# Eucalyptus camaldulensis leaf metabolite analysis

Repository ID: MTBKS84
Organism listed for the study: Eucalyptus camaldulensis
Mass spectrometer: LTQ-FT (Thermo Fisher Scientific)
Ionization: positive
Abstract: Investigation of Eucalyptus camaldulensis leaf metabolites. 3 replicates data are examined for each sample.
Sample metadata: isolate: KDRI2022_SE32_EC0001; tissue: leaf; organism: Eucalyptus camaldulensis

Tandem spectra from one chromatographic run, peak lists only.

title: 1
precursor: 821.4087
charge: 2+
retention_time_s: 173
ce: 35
moz: [668.5584,677.1584,682.3122,683.0710,691.0445,725.1157,738.7878,799.2911,804.2383,804.9727,812.6860,813.4601,1133.5439,1169.5394,1170.5157,1226.5709,1227.6077,1246.6273]
relInt: [50,28,41,37,18,23,27,26,31,35,100,28,23,23,19,28,20,28]

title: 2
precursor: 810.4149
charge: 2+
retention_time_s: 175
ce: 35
moz: [666.0399,671.3594,680.1540,722.4413,723.0562,727.6923,736.5704,737.4820,788.0959,793.1776,794.0676,994.4736,1065.4963,1066.5571,1164.5275,1165.5614,1221.5842,1222.5846]
relInt: [14,3,56,9,8,6,100,7,17,9,4,4,8,4,17,8,6,5]

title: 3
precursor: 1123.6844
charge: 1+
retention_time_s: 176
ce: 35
moz: [863.5547,898.6377,994.5906,1037.6145,1061.7075,1065.6328,1066.6476,1095.7278,1105.6533,1106.8044]
relInt: [3,1,9,4,2,100,3,4,24,1]

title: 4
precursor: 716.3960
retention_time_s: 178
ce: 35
moz: [438.2513,631.2827]
relInt: [43,100]

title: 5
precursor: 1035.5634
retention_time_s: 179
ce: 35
moz: [454.1167,640.5566,702.3813,796.3003,813.3286,814.4980,831.4216,959.6394,975.4084,1018.2556]
relInt: [38,31,100,16,30,51,50,56,80,46]

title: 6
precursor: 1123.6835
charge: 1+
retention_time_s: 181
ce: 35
moz: [863.5071,898.5343,948.6072,994.6302,1037.6051,1061.7155,1065.6359,1066.7244,1095.6357,1105.6487,1106.7987]
relInt: [2,1,1,8,4,1,100,3,4,26,1]

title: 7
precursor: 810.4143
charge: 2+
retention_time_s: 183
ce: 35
moz: [665.8560,666.4787,679.8563,680.5000,722.6385,727.7469,736.5673,737.4154,788.0782,793.2731,994.4431,1065.4426,1066.5333,1164.5132,1165.5436,1166.4735,1221.5771,1222.5858]
relInt: [8,7,32,26,14,6,100,10,18,8,4,7,3,17,9,3,7,4]

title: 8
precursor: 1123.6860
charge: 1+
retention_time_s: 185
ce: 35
moz: [863.4092,898.5317,948.6298,994.6091,1037.6450,1061.6996,1065.6003,1066.6182,1095.6125,1105.6626,1106.6389]
relInt: [3,2,1,7,4,2,100,3,4,26,1]

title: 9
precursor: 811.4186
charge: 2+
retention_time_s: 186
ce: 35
moz: [666.1878,680.2202,681.0406,722.7662,727.8292,736.7524,737.4868,788.2479,788.9516,793.6304,801.8733,1065.4628,1066.5162,1164.5449,1165.5565,1166.5859,1221.6205,1222.5723]
relInt: [15,55,12,14,6,100,39,17,9,13,6,5,7,12,17,5,6,9]

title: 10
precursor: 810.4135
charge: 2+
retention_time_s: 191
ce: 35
moz: [308.2802,666.0278,680.0847,681.0285,722.7701,727.6226,736.5894,737.4694,788.0914,793.5634,801.7446,994.5161,1065.4738,1066.4988,1164.5375,1165.6495,1221.5725,1222.5881]
relInt: [3,13,55,5,14,5,100,8,18,8,3,5,9,4,16,11,8,5]

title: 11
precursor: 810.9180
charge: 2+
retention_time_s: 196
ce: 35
moz: [666.1012,679.8619,680.5163,722.4368,723.1531,727.6816,736.3921,737.0197,787.8911,788.6392,793.2849,994.4729,1065.4221,1066.4668,1164.5291,1165.5741,1221.5802,1222.6106]
relInt: [24,48,40,10,11,5,100,81,17,16,13,8,11,6,28,14,10,7]

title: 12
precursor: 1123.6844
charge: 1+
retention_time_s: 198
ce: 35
moz: [863.4277,898.5065,948.6732,994.5764,1037.6094,1061.7107,1065.6234,1066.6985,1095.6351,1105.6567,1106.7013]
relInt: [3,2,1,8,4,1,100,4,3,25,1]

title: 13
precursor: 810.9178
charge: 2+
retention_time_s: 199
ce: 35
moz: [666.0930,679.8329,680.4650,722.4387,723.0839,727.7946,736.3076,736.9943,787.8896,788.6389,793.1678,801.8059,1065.5107,1066.5033,1164.5516,1165.5472,1221.5636,1222.5630]
relInt: [26,58,48,17,14,12,97,100,18,18,13,10,15,7,30,19,14,10]

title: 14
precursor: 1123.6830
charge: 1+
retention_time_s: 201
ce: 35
moz: [863.4866,898.6360,948.5930,994.5953,1037.6208,1061.7572,1065.6014,1066.6763,1095.6526,1105.6675]
relInt: [3,2,1,7,4,1,100,4,4,23]

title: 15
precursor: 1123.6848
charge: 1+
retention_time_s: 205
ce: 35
moz: [863.4866,898.5315,948.5886,994.5760,1037.5936,1061.7087,1065.6224,1066.6965,1095.6296,1105.6614]
relInt: [2,2,1,7,4,1,100,4,4,24]

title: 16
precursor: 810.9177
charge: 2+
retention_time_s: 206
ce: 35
moz: [666.0657,680.0539,680.9770,722.6850,727.7453,736.5715,737.4343,788.1241,793.1484,793.9487,801.7543,994.5002,1065.5225,1066.6011,1164.5190,1165.5812,1221.5546,1222.5570]
relInt: [16,54,8,16,5,100,8,19,8,3,3,5,6,4,19,8,8,5]

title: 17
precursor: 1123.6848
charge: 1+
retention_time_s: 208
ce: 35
moz: [863.4739,898.6140,948.6589,994.6174,1037.6322,1061.6793,1065.6492,1066.6553,1095.6506,1105.6562,1106.7003]
relInt: [2,2,1,8,4,2,100,4,4,25,1]

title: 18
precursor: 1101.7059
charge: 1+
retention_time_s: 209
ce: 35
moz: [339.2780,391.3118,485.2113,486.2068,514.1590,536.3123,607.3106,647.4410,665.3752,745.5227,834.3044,859.2433,891.3993,892.4434,970.4209,988.8003,1043.5691,1083.6383]
relInt: [5,3,21,7,4,5,9,32,100,4,7,3,7,3,6,4,14,31]

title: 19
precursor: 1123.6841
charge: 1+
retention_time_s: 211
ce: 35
moz: [863.5675,898.5941,948.6252,994.5499,1037.6500,1061.6473,1065.6287,1066.6118,1095.6597,1105.6465,1106.6750]
relInt: [2,2,1,8,4,1,100,4,4,24,1]

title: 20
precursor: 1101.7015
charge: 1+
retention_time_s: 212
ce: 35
moz: [339.2905,391.3701,485.2372,486.3184,504.2234,598.4542,607.2896,632.5469,637.3964,647.3864,665.3137,834.3912,891.3704,892.4427,970.3917,988.5341,1043.5358,1083.5547]
relInt: [6,4,14,10,3,4,9,5,3,25,100,3,9,5,6,5,18,31]

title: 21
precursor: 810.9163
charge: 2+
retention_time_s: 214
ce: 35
moz: [666.0638,680.0563,680.9756,722.5875,728.0389,736.5826,737.4631,788.0652,793.1447,793.9918,801.5946,994.5501,1065.4318,1066.4814,1164.5458,1165.5685,1221.5352,1222.6219]
relInt: [14,54,4,14,4,100,8,17,9,4,4,4,8,4,18,10,7,5]

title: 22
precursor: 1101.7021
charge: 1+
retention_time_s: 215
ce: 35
moz: [339.1744,391.3790,485.3076,486.2146,535.4219,598.2757,607.3091,632.3676,647.3417,665.3038,834.1442,891.2257,892.2155,970.4451,988.3280,1043.4921,1073.6072,1083.6954]
relInt: [5,3,15,8,3,4,11,4,30,100,3,5,7,3,6,16,5,26]

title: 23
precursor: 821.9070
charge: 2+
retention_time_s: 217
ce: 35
moz: [478.4175,668.5971,677.1222,682.2143,682.9612,691.0977,725.0513,734.1467,739.0408,799.1266,804.6453,812.8873,1133.5511,1169.4792,1226.4700,1227.5720,1246.6123,1247.6317]
relInt: [18,46,18,36,26,22,32,16,38,21,42,100,21,32,33,17,26,17]

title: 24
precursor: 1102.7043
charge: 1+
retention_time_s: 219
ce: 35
moz: [485.2476,486.2437,487.2047,504.3922,536.4515,598.5945,607.3867,608.2964,647.2496,648.2981,665.2848,666.3052,892.5248,989.5662,1043.6787,1044.4360,1074.4221,1084.5546]
relInt: [12,18,6,5,5,6,7,8,15,28,59,100,11,5,6,32,6,57]

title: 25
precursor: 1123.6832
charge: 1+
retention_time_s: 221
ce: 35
moz: [863.5386,898.5010,948.6545,994.5795,1037.6293,1061.7109,1065.6299,1066.6786,1095.6597,1105.6643]
relInt: [2,2,1,7,4,2,100,4,4,27]

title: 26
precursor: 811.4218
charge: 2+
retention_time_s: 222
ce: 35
moz: [308.2242,666.3846,680.2614,681.0232,722.8923,736.7814,737.4737,788.4755,793.3142,794.0561,995.5274,1065.5149,1066.5334,1164.5750,1165.5859,1166.6272,1221.7620,1222.5895]
relInt: [4,21,59,16,17,100,38,25,5,10,4,6,12,13,19,5,5,9]

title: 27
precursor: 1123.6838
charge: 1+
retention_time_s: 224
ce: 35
moz: [863.6274,898.5811,948.5431,994.6110,1037.6157,1061.6309,1065.6095,1066.6851,1095.7100,1105.6521]
relInt: [2,2,2,8,4,2,100,4,4,26]

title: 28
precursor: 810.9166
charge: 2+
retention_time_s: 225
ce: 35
moz: [666.0533,679.8334,680.4938,722.4036,723.1143,727.6999,736.5792,737.4193,787.8655,788.5815,793.2059,994.4268,1065.4827,1066.5231,1164.5413,1165.5653,1221.6549,1222.6125]
relInt: [14,33,23,7,8,6,100,12,10,10,7,4,8,4,17,10,6,5]

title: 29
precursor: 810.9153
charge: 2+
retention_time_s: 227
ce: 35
moz: [666.1509,680.0768,681.0861,722.3952,723.0513,727.6644,736.5712,737.4802,788.1199,788.9493,793.5967,994.4169,1065.4948,1066.4893,1164.5503,1165.5474,1221.5991,1222.6543]
relInt: [13,55,3,8,8,4,100,11,14,3,8,4,8,3,18,9,6,5]

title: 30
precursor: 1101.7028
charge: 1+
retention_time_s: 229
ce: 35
moz: [372.2911,391.3281,485.2337,486.1475,504.3525,514.3740,607.2975,632.2289,647.1638,665.3200,745.4658,859.5612,891.4041,892.5787,970.4351,1043.3792,1073.2521,1083.5918]
relInt: [3,6,9,6,3,3,10,3,26,100,3,2,6,5,3,16,4,25]

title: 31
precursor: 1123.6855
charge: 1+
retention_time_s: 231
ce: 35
moz: [863.4021,898.4980,948.6108,994.5870,1037.6379,1061.6418,1065.6318,1066.6167,1095.6133,1105.6409,1106.7109]
relInt: [3,2,2,8,4,2,100,4,4,24,1]

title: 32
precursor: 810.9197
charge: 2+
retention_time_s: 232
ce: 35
moz: [666.0620,680.0681,681.0157,722.3920,723.1007,727.6974,736.6005,737.4424,788.0651,792.8681,793.6091,801.6411,994.4539,1065.4376,1164.5442,1165.5400,1221.5775,1222.5442]
relInt: [12,57,5,7,8,5,100,8,20,4,7,4,4,8,17,10,9,4]

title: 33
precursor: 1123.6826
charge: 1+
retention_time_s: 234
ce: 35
moz: [863.3928,898.6718,948.5991,994.5583,1037.5933,1061.7454,1065.6272,1066.7092,1095.6782,1105.6562,1106.6963]
relInt: [3,2,2,7,4,1,100,5,3,25,1]

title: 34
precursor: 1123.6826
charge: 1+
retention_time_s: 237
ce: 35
moz: [863.5427,898.6177,948.6487,994.6367,1037.6333,1061.7197,1065.6161,1066.6868,1095.6692,1105.6482,1106.6453]
relInt: [2,2,1,7,4,2,100,3,4,26,1]

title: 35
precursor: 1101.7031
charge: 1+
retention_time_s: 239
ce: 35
moz: [339.2388,391.4510,485.2772,486.1895,504.1997,514.4632,536.1844,607.2200,632.2485,647.3000,665.3242,745.6072,891.7302,892.5248,970.3898,988.5542,1043.4154,1083.6755]
relInt: [6,2,13,6,4,4,3,11,8,26,100,2,4,3,4,3,18,23]

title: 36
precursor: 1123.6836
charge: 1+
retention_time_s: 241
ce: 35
moz: [863.4716,898.5580,948.6699,994.5872,1037.5513,1061.7209,1065.6263,1066.6387,1095.6569,1105.6567]
relInt: [3,2,1,8,4,1,100,4,4,24]

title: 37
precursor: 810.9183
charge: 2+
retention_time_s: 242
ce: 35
moz: [665.8719,666.5615,679.8654,680.4953,722.6075,728.0884,736.5949,737.4548,787.9070,788.6025,793.2082,794.0058,994.4653,1065.4686,1164.5100,1165.5771,1221.6565,1222.6376]
relInt: [8,8,38,21,14,4,100,9,11,11,8,5,4,8,16,10,8,4]

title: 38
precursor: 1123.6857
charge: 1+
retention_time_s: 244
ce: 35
moz: [863.4625,898.5187,948.6143,994.6199,1037.6787,1061.6953,1065.6155,1066.6316,1095.6746,1105.6533,1106.5977]
relInt: [2,2,2,7,4,2,100,4,3,24,1]

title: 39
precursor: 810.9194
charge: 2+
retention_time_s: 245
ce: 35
moz: [665.8602,666.5082,680.0757,680.9648,722.5904,727.5952,736.5844,737.4481,788.1418,793.4373,801.6385,994.4815,1065.4954,1066.5447,1164.5283,1165.5724,1221.5542,1222.5757]
relInt: [11,9,53,5,15,5,100,9,17,7,3,4,7,4,19,11,8,4]

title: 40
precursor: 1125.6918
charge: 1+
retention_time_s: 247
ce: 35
moz: [864.4908,865.5614,900.6438,950.7218,995.6187,996.6067,1038.8165,1039.7367,1063.7197,1065.6471,1066.6702,1067.6582,1068.6321,1097.6781,1106.6260,1107.6589]
relInt: [2,2,2,1,4,6,1,3,1,3,40,100,1,4,8,26]

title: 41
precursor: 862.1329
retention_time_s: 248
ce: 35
moz: [416.4995,605.3331,621.5579,627.5510,633.3965,718.0443,724.3496,731.8436,749.3694,815.8464,829.5443,832.7098,833.3848,842.6703,843.5901,844.5589,846.1738,848.3898]
relInt: [5,52,8,9,10,3,3,11,5,9,7,10,59,20,100,15,3,11]

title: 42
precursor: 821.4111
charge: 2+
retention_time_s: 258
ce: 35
moz: [478.2113,668.5070,676.9592,682.3455,683.0245,701.9962,725.0145,733.3322,739.0334,804.1297,812.4240,813.0853,1133.4778,1169.5110,1170.5101,1226.5383,1227.5310,1246.5812]
relInt: [31,82,26,80,43,35,38,26,63,86,55,100,42,48,30,65,34,62]

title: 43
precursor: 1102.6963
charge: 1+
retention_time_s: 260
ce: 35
moz: [339.2076,485.3221,486.3717,515.3718,607.2130,608.4460,647.3214,648.3923,665.3149,666.2872,746.2098,860.5354,892.5048,893.4700,971.4568,989.6199,1044.2395,1084.5111]
relInt: [5,15,13,4,7,10,25,24,70,100,7,6,13,14,4,6,29,52]

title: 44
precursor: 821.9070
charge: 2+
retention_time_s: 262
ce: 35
moz: [478.3344,668.2865,669.0428,677.0134,682.5756,691.0003,693.4976,733.7086,738.9969,804.2787,804.9698,812.4706,813.1652,1133.5813,1169.4464,1226.5627,1246.6261,1247.6053]
relInt: [35,28,73,32,100,37,28,31,55,65,30,75,98,37,49,51,54,31]

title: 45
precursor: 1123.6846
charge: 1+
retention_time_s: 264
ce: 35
moz: [863.4384,898.4969,948.6653,994.6147,1037.6641,1061.6769,1065.6111,1066.7233,1095.6467,1105.6688]
relInt: [3,2,1,8,4,1,100,3,4,25]

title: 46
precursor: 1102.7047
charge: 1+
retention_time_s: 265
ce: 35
moz: [485.2719,486.3538,607.3016,608.3712,620.4696,633.4152,647.3382,648.3865,665.3094,666.3635,834.3391,892.4978,893.4585,971.2933,988.8674,1043.8364,1044.5051,1084.5950]
relInt: [15,18,10,8,5,5,14,13,52,100,6,8,5,5,9,5,16,42]

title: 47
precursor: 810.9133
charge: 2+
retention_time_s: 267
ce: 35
moz: [666.0641,680.0487,680.8967,722.6149,727.8172,736.3714,737.0069,788.0852,788.9205,793.1987,801.7090,994.4495,1065.5491,1066.5020,1164.5646,1165.6044,1221.5344,1222.5688]
relInt: [22,86,8,24,8,100,72,33,4,12,5,8,12,6,27,17,13,8]

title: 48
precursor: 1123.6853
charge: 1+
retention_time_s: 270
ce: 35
moz: [863.4551,898.5862,948.7013,994.5884,1037.5896,1061.6381,1065.6259,1066.6149,1095.6057,1105.6418,1106.5784]
relInt: [2,2,1,8,4,1,100,4,4,25,1]

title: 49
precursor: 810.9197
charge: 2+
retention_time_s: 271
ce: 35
moz: [665.8098,666.5488,680.0830,681.0129,722.6276,728.2278,736.5746,737.4420,788.0945,793.2236,801.6738,994.4428,1065.4694,1066.4757,1164.4813,1165.5630,1221.5183,1222.5654]
relInt: [7,7,54,4,13,4,100,8,19,8,4,5,9,4,16,10,7,5]

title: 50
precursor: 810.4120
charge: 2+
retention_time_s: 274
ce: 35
moz: [666.0833,679.8884,680.5069,722.3757,723.0230,727.7709,736.3775,737.0289,788.1284,793.5651,801.7089,994.5225,1065.4869,1066.4491,1164.5485,1165.5396,1221.5470,1222.6101]
relInt: [21,62,41,17,13,7,100,75,36,14,6,8,14,8,32,15,12,8]

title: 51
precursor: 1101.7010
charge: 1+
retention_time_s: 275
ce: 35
moz: [339.1453,391.2402,485.4538,486.2703,504.3403,598.2961,607.4409,647.3784,665.3522,746.4705,834.4017,859.5159,891.4980,892.3793,988.6771,1043.0693,1043.6937,1083.6348]
relInt: [5,2,18,5,2,3,6,23,100,2,3,2,3,6,4,4,18,27]

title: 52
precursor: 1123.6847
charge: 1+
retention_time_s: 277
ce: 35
moz: [863.4777,898.4916,948.5673,994.5880,1037.5804,1061.7223,1065.5980,1066.5698,1095.6489,1105.6682]
relInt: [2,2,2,8,4,1,100,4,4,24]

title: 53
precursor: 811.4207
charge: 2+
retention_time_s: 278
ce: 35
moz: [665.9758,666.6639,680.2617,681.0026,722.4695,723.1042,728.0642,736.8281,737.5391,788.3062,788.9170,793.6422,802.0763,1066.5520,1164.5618,1165.6013,1166.5691,1222.5818]
relInt: [4,16,49,17,4,15,7,100,29,14,10,8,4,9,7,17,4,7]

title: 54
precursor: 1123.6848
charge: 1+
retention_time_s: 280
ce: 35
moz: [863.4628,898.5317,948.6312,994.5748,1037.6044,1061.6577,1065.6250,1066.6577,1095.6497,1105.6348,1106.6761]
relInt: [3,2,1,7,4,1,100,3,3,24,1]

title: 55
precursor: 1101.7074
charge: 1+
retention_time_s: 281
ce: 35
moz: [339.2307,391.1822,485.2940,486.2664,504.3059,607.4088,619.3589,632.3971,647.3583,665.3224,745.3837,834.5999,891.3429,892.4116,970.6263,988.4932,1043.3937,1083.6384]
relInt: [7,3,19,10,6,11,3,7,32,100,4,3,6,6,3,3,21,23]

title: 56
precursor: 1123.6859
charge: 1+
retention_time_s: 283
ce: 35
moz: [863.3903,898.5287,948.6490,994.5654,1037.6147,1061.6904,1065.6311,1066.6285,1095.6354,1105.6559]
relInt: [2,2,1,8,4,1,100,3,4,25]

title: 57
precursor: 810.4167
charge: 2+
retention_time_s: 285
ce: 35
moz: [665.8792,666.5150,680.0633,681.0450,722.6425,727.6831,736.5861,737.4804,788.0944,792.7692,793.5262,994.4277,1065.5222,1066.5332,1164.5354,1165.5737,1221.6121,1222.5898]
relInt: [9,7,52,5,15,5,100,11,20,3,9,4,8,4,16,11,8,5]

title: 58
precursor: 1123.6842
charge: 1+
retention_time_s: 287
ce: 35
moz: [863.5615,898.4767,948.6270,994.5918,1037.6553,1061.6736,1065.5796,1066.7014,1095.6575,1105.6719]
relInt: [2,2,1,7,4,1,100,4,4,24]

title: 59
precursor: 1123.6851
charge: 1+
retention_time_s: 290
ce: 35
moz: [863.4689,898.6163,948.5623,994.5886,1037.6243,1061.7928,1065.6045,1066.6863,1095.5754,1105.6375,1106.6143]
relInt: [3,2,1,8,4,2,100,4,3,26,1]

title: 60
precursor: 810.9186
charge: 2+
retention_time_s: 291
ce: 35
moz: [666.1014,680.0385,680.9790,722.3978,723.0767,727.7714,736.5987,737.4453,788.1083,793.1170,801.7031,994.5140,1065.4584,1066.5093,1164.5000,1165.5483,1221.5444,1222.5510]
relInt: [15,47,4,7,7,5,100,9,17,7,5,4,7,4,15,10,8,6]

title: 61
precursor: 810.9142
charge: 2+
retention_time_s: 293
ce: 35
moz: [666.0953,680.0688,680.9665,722.6180,727.7213,736.6054,737.4723,787.9003,788.6509,793.5995,801.6403,994.4409,1065.5105,1066.4924,1164.4675,1165.5508,1221.5416,1222.6141]
relInt: [15,52,4,11,5,100,10,10,9,8,5,5,8,4,18,9,6,4]

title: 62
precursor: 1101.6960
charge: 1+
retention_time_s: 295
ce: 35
moz: [339.1484,391.2859,485.2534,486.3532,514.3672,536.2922,598.2451,607.2797,632.5233,647.2972,665.3629,875.4377,891.4436,892.3822,970.6277,988.3308,1043.3555,1083.5708]
relInt: [4,2,13,6,5,2,2,9,5,27,100,2,3,3,3,3,19,28]

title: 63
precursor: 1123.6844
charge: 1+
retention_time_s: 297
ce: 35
moz: [863.4241,881.3816,898.5735,948.6448,994.5653,1037.6025,1061.7299,1065.6157,1066.6285,1095.6370,1105.6462,1106.7324]
relInt: [3,1,2,1,7,4,2,100,4,3,25,1]

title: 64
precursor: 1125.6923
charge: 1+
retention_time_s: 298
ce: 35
moz: [864.4226,900.5868,995.5771,996.6185,1038.6707,1039.6501,1063.7610,1065.7000,1066.6655,1067.6333,1068.5819,1096.5486,1097.6829,1106.6392,1107.6328]
relInt: [1,1,2,6,2,4,1,4,34,100,2,1,4,9,26]

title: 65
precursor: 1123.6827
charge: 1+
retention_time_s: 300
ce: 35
moz: [863.6466,898.6136,948.5446,994.5839,1037.6257,1061.6926,1065.6121,1066.6177,1095.6719,1105.6594,1106.6738]
relInt: [2,2,2,8,4,1,100,5,4,24,1]

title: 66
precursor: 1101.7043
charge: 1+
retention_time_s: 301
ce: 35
moz: [339.2846,356.9936,372.1883,485.2832,486.2666,504.2523,607.2033,619.4283,647.3712,665.2692,712.5167,730.5269,857.2913,891.4357,892.4381,970.5966,1043.4170,1083.5948]
relInt: [4,2,2,11,5,3,5,3,25,100,2,2,2,5,3,5,15,29]

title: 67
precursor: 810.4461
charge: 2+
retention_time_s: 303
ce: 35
moz: [308.2614,666.0745,679.9959,722.5329,727.6967,736.5225,780.4133,787.8704,788.5262,793.1837,793.9441,994.4167,1065.4916,1066.6119,1164.5284,1165.5355,1221.5660,1222.5616]
relInt: [3,15,56,16,7,100,2,11,10,11,3,4,9,5,20,8,10,6]

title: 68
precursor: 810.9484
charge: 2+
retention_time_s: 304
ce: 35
moz: [666.0798,680.0624,680.9777,722.6273,727.7215,736.3443,737.0123,787.8011,788.5342,793.1738,801.6707,994.4308,1065.4896,1066.5320,1164.5353,1165.5460,1221.5918,1222.6223]
relInt: [27,85,11,20,11,100,72,20,14,16,8,7,13,7,31,15,11,7]

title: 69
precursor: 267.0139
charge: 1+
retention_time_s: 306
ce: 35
moz: [225.9093,243.3678,243.9679]
relInt: [100,5,14]

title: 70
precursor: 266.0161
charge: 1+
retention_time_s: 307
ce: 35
moz: [224.1817,224.9573,242.7306]
relInt: [13,100,22]

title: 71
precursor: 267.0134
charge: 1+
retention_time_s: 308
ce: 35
moz: [225.9221,243.1799,243.8142]
relInt: [100,2,18]

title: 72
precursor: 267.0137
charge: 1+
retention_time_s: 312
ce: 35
moz: [225.9122,243.7619]
relInt: [100,21]

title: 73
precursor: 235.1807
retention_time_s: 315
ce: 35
moz: [86.0723,214.3134]
relInt: [100,1]

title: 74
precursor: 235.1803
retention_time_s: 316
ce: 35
moz: [86.0618]
relInt: [100]
